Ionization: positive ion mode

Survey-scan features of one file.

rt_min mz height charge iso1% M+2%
13.46 101.074 1.9e1 - - -
13.46 241.887 1.8e1 - - -
13.46 101.508 1.2e1 - - -
13.46 111.121 1.2e1 - - -
13.48 491.163 1.8e1 - - -
13.49 141.961 3.3e1 - - -
13.49 918.521 1.3e1 - - -
13.50 271.099 3.7e1 - - -
13.50 300.979 2.0e1 - - -
13.50 336.334 2.1e1 - - -
13.51 304.975 2.6e1 - - -
13.51 947.531 1.0e1 - - -
13.53 112.517 2.8e1 - - -
13.53 101.072 1.8e1 - - -
13.53 687.113 1.5e1 - - -
13.53 102.134 1.0e1 - - -
13.54 537.193 5.2e1 - - -
13.55 966.545 5.3e1 - - -
13.55 154.969 1.9e1 - - -
13.55 1023.475 1.6e1 - - -
13.55 117.960 1.3e1 - - -
13.56 141.972 5.9e1 - - -
13.56 510.234 1.2e1 - - -
13.56 313.267 3.1e1 - - -
13.57 511.232 3.7e1 - - -
13.57 291.121 1.6e1 - - -
13.58 271.099 3.7e1 2 39 -
13.58 511.240 3.2e1 2 56 -
13.58 112.521 3.2e1 - - -
13.58 1021.463 2.9e1 - - -
13.58 223.992 2.9e1 - - -
13.58 270.604 2.9e1 - - -
13.59 541.198 5.6e1 - - -
13.59 291.617 2.2e1 - - -
13.60 300.985 2.3e1 - - -
13.60 539.688 1.3e1 - - -
13.60 713.190 1.3e1 1 46 -
13.61 534.285 2.5e1 - - -
13.61 1018.452 1.0e1 - - -
13.61 1123.403 1.0e1 - - -
13.61 542.188 2.2e1 - - -
13.61 543.194 1.7e1 - - -
13.62 448.262 6.0e1 - - -
13.63 304.978 3.7e1 - - -
13.63 113.965 2.3e1 - - -
13.63 101.069 1.6e1 - - -
13.63 117.965 1.5e1 - - -
13.65 967.573 1.9e1 - - -
13.65 512.232 1.6e1 - - -
13.66 484.288 3.9e1 - - -
13.66 313.271 3.4e1 - - -
13.66 418.259 1.7e1 - - -
13.66 528.339 1.1e1 - - -
13.67 112.521 2.6e1 - - -
13.67 141.957 2.4e1 - - -
13.67 284.921 1.5e1 - - -
13.67 917.518 3.0e1 - - -
13.67 641.118 1.2e1 - - -
13.68 538.192 2.2e1 - - -
13.68 138.985 1.3e1 - - -
13.69 578.190 2.8e1 - - -
13.69 145.960 2.1e1 - - -
13.69 580.225 1.6e1 - - -
13.69 117.959 1.0e1 - - -
13.70 111.522 5.1e1 - - -
13.70 182.972 2.9e1 - - -
13.70 712.187 1.1e1 - - -
13.71 511.240 3.0e1 - - -
13.72 184.989 5.0e1 - - -
13.72 141.990 3.3e1 - - -
13.72 223.995 2.1e1 - - -
13.72 143.963 5.1e1 - - -
13.72 711.199 1.9e1 - - -
13.73 271.095 3.6e1 - - -
13.73 484.278 3.3e1 - - -
13.73 491.186 2.0e1 - - -
13.74 435.268 1.3e1 - - -
13.76 290.613 4.4e1 - - -
13.76 639.134 2.3e1 - - -
13.76 186.982 2.2e1 - - -
13.76 542.210 1.7e1 - - -
13.76 338.289 1.6e1 - - -
13.77 511.228 2.3e1 2 52 -
13.77 417.244 5.4e1 - - -
13.77 524.382 4.2e1 1 29 -
13.77 263.242 2.4e1 - - -
13.77 270.600 2.3e1 - - -
13.78 578.201 3.1e1 - - -
13.78 300.987 2.2e1 - - -
13.78 467.270 1.9e1 - - -
13.78 113.968 1.9e1 1 16 -
13.79 184.991 5.5e1 - - -
13.79 290.618 5.1e1 2 32 -
13.79 142.993 1.5e1 - - -
13.80 243.892 3.5e1 - - -
13.80 526.405 1.2e1 - - -
13.81 537.203 3.6e1 - - -
13.81 165.986 1.2e1 - - -
13.82 541.196 5.2e1 - - -
13.82 186.986 2.2e1 - - -
13.83 429.328 2.1e1 - - -
13.83 245.892 2.0e1 - - -
13.83 424.377 1.5e1 - - -
13.83 364.346 1.8e1 - - -
13.83 269.103 1.0e1 - - -
13.84 300.983 1.3e1 - - -
13.84 256.930 1.2e1 - - -
13.84 394.346 1.0e1 - - -
13.85 101.510 1.5e1 - - -
13.85 438.405 1.4e1 - - -
13.85 1021.468 1.0e1 - - -
13.87 270.102 3.9e1 - - -
13.87 111.520 3.5e1 - - -
13.87 457.235 1.4e1 - - -
13.89 186.980 3.1e1 - - -
13.89 113.020 3.0e1 - - -
13.89 110.021 2.0e1 - - -
13.89 101.507 1.5e1 - - -
13.89 399.315 1.2e1 - - -
13.90 140.996 3.5e1 - - -
13.90 245.886 1.8e1 - - -
13.92 111.524 5.5e1 - - -
13.94 145.954 2.6e1 - - -
13.94 100.011 2.0e1 - - -
13.95 137.970 1.1e1 - - -
13.95 102.130 1.0e1 - - -
13.96 113.964 1.9e1 - - -
13.96 491.181 1.5e1 - - -
13.97 184.989 6.1e1 - - -
13.97 186.982 3.6e1 - - -
13.97 145.960 2.5e1 - - -
13.98 182.967 2.6e1 - - -
13.98 620.622 1.0e1 - - -
13.99 223.997 1.9e1 - - -
14.00 311.259 5.6e1 - - -
14.00 243.892 4.4e1 - - -
14.00 115.968 3.8e1 - - -
14.00 245.886 2.3e1 - - -
14.00 142.994 2.1e1 - - -
14.00 658.527 1.3e1 - - -
14.00 526.448 1.8e1 - - -
14.01 101.009 1.5e1 - - -
14.02 100.014 2.6e1 - - -
14.03 243.893 4.9e1 - - -
14.03 491.184 1.1e1 - - -
14.04 110.021 2.6e1 - - -
14.04 241.888 2.0e1 - - -
14.04 117.961 1.6e1 - - -
14.04 158.968 1.6e1 - - -
14.04 165.992 1.4e1 - - -
14.06 263.237 1.7e1 - - -
14.06 790.597 1.1e1 - - -
14.07 184.993 5.4e1 - - -
14.07 140.998 4.4e1 - - -
14.08 526.435 1.0e1 - - -
14.10 141.986 3.3e1 - - -
14.10 746.574 1.3e1 - - -
14.10 263.242 2.0e1 - - -
14.12 333.157 2.6e1 - - -
14.12 110.020 2.0e1 - - -
14.13 337.155 5.6e1 - - -
14.13 184.991 4.8e1 - - -
14.14 111.522 5.5e1 - - -
14.14 101.009 1.4e1 - - -
14.14 243.219 1.3e1 - - -
14.15 115.967 2.7e1 - - -
14.15 338.161 2.1e1 - - -
14.15 138.983 1.4e1 - - -
14.16 101.074 2.3e1 - - -
14.16 337.283 3.4e1 - - -
14.16 117.960 1.5e1 - - -
14.17 102.130 1.3e1 - - -
14.18 113.017 3.5e1 - - -
14.18 101.013 1.6e1 - - -
14.18 466.438 1.5e1 - - -
14.18 154.980 1.5e1 - - -
14.19 182.970 3.6e1 - - -
14.20 245.887 2.6e1 - - -
14.20 101.070 2.2e1 - - -
14.20 711.476 1.9e1 - - -
14.20 113.967 1.7e1 - - -
14.21 733.437 1.2e1 - - -
14.21 223.996 2.9e1 - - -
14.21 452.423 1.0e1 - - -
14.23 101.508 1.2e1 - - -
14.24 140.998 3.8e1 - - -
14.25 241.894 2.0e1 - - -
14.26 112.519 3.4e1 - - -
14.27 491.193 1.1e1 - - -
14.27 182.966 3.6e1 - - -
14.28 140.996 3.8e1 - - -
14.28 101.012 1.6e1 - - -
14.28 114.018 1.5e1 - - -
14.28 604.583 1.2e1 - - -
14.29 101.070 2.2e1 - - -
14.29 570.477 1.9e1 - - -
14.30 165.993 1.6e1 - - -
14.31 633.420 1.5e1 - - -
14.31 263.248 1.4e1 - - -
14.31 482.417 1.1e1 - - -
14.32 244.891 1.4e1 - - -
14.32 138.980 1.3e1 - - -
14.32 606.593 1.0e1 - - -
14.32 564.569 1.0e1 - - -
14.34 186.984 4.2e1 - - -
14.34 337.287 1.8e1 - - -
14.34 114.013 1.4e1 - - -
14.34 183.972 9.4e0 - - -
14.35 243.890 5.5e1 - - -
14.38 140.997 4.0e1 - - -
14.38 112.521 3.2e1 - - -
14.38 576.549 1.3e1 - - -
14.38 399.320 1.2e1 - - -
14.38 454.452 1.0e1 - - -
14.39 377.327 1.2e1 - - -
14.40 141.979 5.6e1 - - -
14.40 480.446 1.2e1 - - -
14.40 594.602 1.1e1 - - -
14.40 100.960 1.1e1 - - -
14.40 578.564 1.0e1 - - -
14.41 113.017 3.4e1 - - -
14.42 613.224 1.6e1 - - -
14.43 506.473 1.1e1 - - -
14.43 588.558 1.1e1 - - -
14.45 241.891 1.8e1 - - -
14.45 492.470 1.4e1 - - -
14.47 284.920 2.2e1 - - -
14.47 548.520 1.1e1 - - -
14.49 112.522 3.7e1 - - -
14.49 138.975 1.5e1 - - -
14.49 534.517 1.3e1 - - -
14.49 564.548 1.1e1 - - -
14.50 182.190 1.2e1 - - -
14.51 245.882 2.6e1 - - -
14.51 508.490 1.6e1 - - -
14.52 182.968 3.5e1 - - -
14.52 115.970 2.4e1 - - -
14.52 494.484 1.8e1 - - -
14.52 101.971 1.1e1 - - -
14.53 417.247 2.0e1 - - -
14.53 550.533 1.4e1 - - -
14.53 542.182 1.3e1 - - -
14.54 101.011 1.3e1 - - -
14.54 594.594 1.2e1 - - -
14.54 114.018 1.1e1 - - -
14.54 602.573 1.1e1 - - -
14.54 483.284 3.2e1 - - -
14.55 270.100 5.2e1 - - -
14.56 241.889 2.2e1 - - -
14.56 271.596 1.0e1 - - -
14.56 574.536 1.0e1 1 50 -
14.57 144.989 1.8e1 - - -
14.57 613.227 1.3e1 - - -
14.57 660.661 1.2e1 - - -
14.57 566.572 1.0e1 - - -
14.58 541.194 3.1e1 - - -
14.58 337.282 1.8e1 - - -
14.58 538.538 1.7e1 - - -
14.59 245.886 2.7e1 - - -
14.59 641.121 1.4e1 - - -
14.59 510.515 1.3e1 - - -
14.59 578.197 1.1e1 - - -
14.59 614.494 9.7e0 - - -
14.60 165.995 1.5e1 - - -
14.61 540.196 2.5e1 - - -
14.61 564.558 1.7e1 - - -
14.61 590.572 1.3e1 - - -
14.62 101.072 2.7e1 - - -
14.62 467.449 1.2e1 - - -
14.62 496.503 1.0e1 - - -
14.63 552.545 1.6e1 - - -
14.63 449.250 1.3e1 - - -
14.63 507.283 1.2e1 - - -
14.64 290.612 2.0e1 - - -
14.64 114.019 1.0e1 - - -
14.64 125.969 1.0e1 - - -
14.65 483.277 2.8e1 - - -
14.65 506.479 1.9e1 - - -
14.65 490.445 1.2e1 - - -
14.65 737.372 5.4e1 - - -
14.65 682.375 4.8e1 - - -
14.65 592.584 2.3e1 - - -
14.65 101.510 1.6e1 - - -
14.66 636.295 3.7e1 - - -
14.66 388.144 3.0e1 - - -
14.66 668.353 2.6e1 - - -
14.66 142.991 1.8e1 - - -
14.66 484.492 1.5e1 - - -
14.66 660.637 1.1e1 - - -
14.66 610.628 1.1e1 - - -
14.67 367.632 4.9e1 - - -
14.67 368.125 1.9e1 - - -
14.68 506.271 2.0e1 - - -
14.68 685.111 1.3e1 - - -
14.68 542.204 1.0e1 - - -
14.69 512.538 1.4e1 - - -
14.70 482.482 1.7e1 - - -
14.70 480.456 1.6e1 - - -
14.70 554.568 1.3e1 - - -
14.71 640.137 1.5e1 - - -
14.71 417.245 1.3e1 - - -
14.71 223.991 2.9e1 - - -
14.71 620.614 1.6e1 - - -
14.71 492.455 1.3e1 - - -
14.71 577.560 1.0e1 - - -
14.71 271.601 1.0e1 - - -
14.72 648.652 1.8e1 - - -
14.72 101.013 1.1e1 - - -
14.72 521.501 1.0e1 - - -
14.73 544.505 1.1e1 - - -
14.74 610.642 1.1e1 - - -
14.74 149.030 1.1e1 - - -
14.75 578.194 1.6e1 - - -
14.76 593.587 1.1e1 - - -
14.76 504.472 1.1e1 - - -
14.77 546.521 1.2e1 - - -
14.78 113.018 3.7e1 - - -
14.78 286.914 1.7e1 - - -
14.79 186.982 3.2e1 - - -
14.79 245.884 2.8e1 - - -
14.79 610.632 1.9e1 - - -
14.79 532.506 1.6e1 - - -
14.79 512.515 1.4e1 - - -
14.79 113.967 1.1e1 - - -
14.80 223.999 2.8e1 - - -
14.80 576.553 2.3e1 - - -
14.80 538.539 2.0e1 - - -
14.81 506.266 2.4e1 - - -
14.81 537.194 2.0e1 - - -
14.81 466.456 1.9e1 - - -
14.81 632.610 1.5e1 - - -
14.82 522.514 2.0e1 - - -
14.82 270.601 1.7e1 - - -
14.82 337.288 1.5e1 - - -
14.82 586.530 1.2e1 - - -
14.82 493.471 1.1e1 - - -
14.82 452.424 1.2e1 - - -
14.83 594.604 2.3e1 - - -
14.83 646.629 1.7e1 - - -
14.83 518.465 1.5e1 - - -
14.84 648.635 1.9e1 - - -
14.85 526.540 2.0e1 - - -
14.85 352.182 2.0e1 - - -
14.85 685.124 1.7e1 - - -
14.85 582.229 1.2e1 - - -
14.85 536.203 1.2e1 - - -
14.85 553.548 1.1e1 - - -
14.86 466.263 5.4e1 - - -
14.86 605.577 1.1e1 - - -
14.87 466.272 5.5e1 - - -
14.87 562.533 2.2e1 - - -
14.87 101.967 1.3e1 - - -
14.87 539.546 1.2e1 - - -
14.87 145.960 3.2e1 - - -
14.87 223.997 3.0e1 - - -
14.87 492.458 1.8e1 - - -
14.87 102.134 1.5e1 - - -
14.87 591.547 1.1e1 - - -
14.88 639.139 3.0e1 - - -
14.88 494.472 2.6e1 - - -
14.88 608.623 1.7e1 - - -
14.88 662.664 1.5e1 - - -
14.89 270.102 4.7e1 - - -
14.89 498.508 1.2e1 - - -
14.90 186.986 3.7e1 - - -
14.90 532.502 1.5e1 - - -
14.90 642.138 1.0e1 - - -
14.91 618.595 1.5e1 - - -
14.92 115.969 3.3e1 - - -
14.92 144.985 2.7e1 - - -
14.93 271.101 2.7e1 - - -
14.93 548.529 2.6e1 - - -
14.93 496.485 2.2e1 - - -
14.93 621.625 1.6e1 - - -
14.93 588.560 1.6e1 - - -
14.93 577.565 1.4e1 - - -
14.93 454.444 1.2e1 - - -
14.93 338.349 2.1e1 - - -
14.93 685.140 2.0e1 - - -
14.93 508.271 1.8e1 - - -
14.93 1024.483 1.1e1 - - -
14.93 167.989 1.1e1 - - -
14.94 112.521 4.5e1 - - -
14.94 480.458 2.2e1 - - -
14.94 646.640 2.1e1 - - -
14.94 590.566 1.9e1 - - -
14.94 537.530 1.3e1 - - -
14.94 100.961 1.1e1 - - -
14.95 620.616 2.8e1 - - -
14.95 560.523 1.6e1 - - -
14.95 270.599 1.4e1 - - -
14.96 454.426 2.2e1 - - -
14.96 582.596 2.0e1 - - -
14.97 302.979 3.9e1 - - -
14.97 113.966 1.7e1 - - -
14.98 448.268 5.3e1 - - -
14.98 536.532 3.0e1 - - -
14.98 506.259 2.9e1 - - -
14.98 602.574 2.0e1 - - -
14.98 110.023 1.6e1 - - -
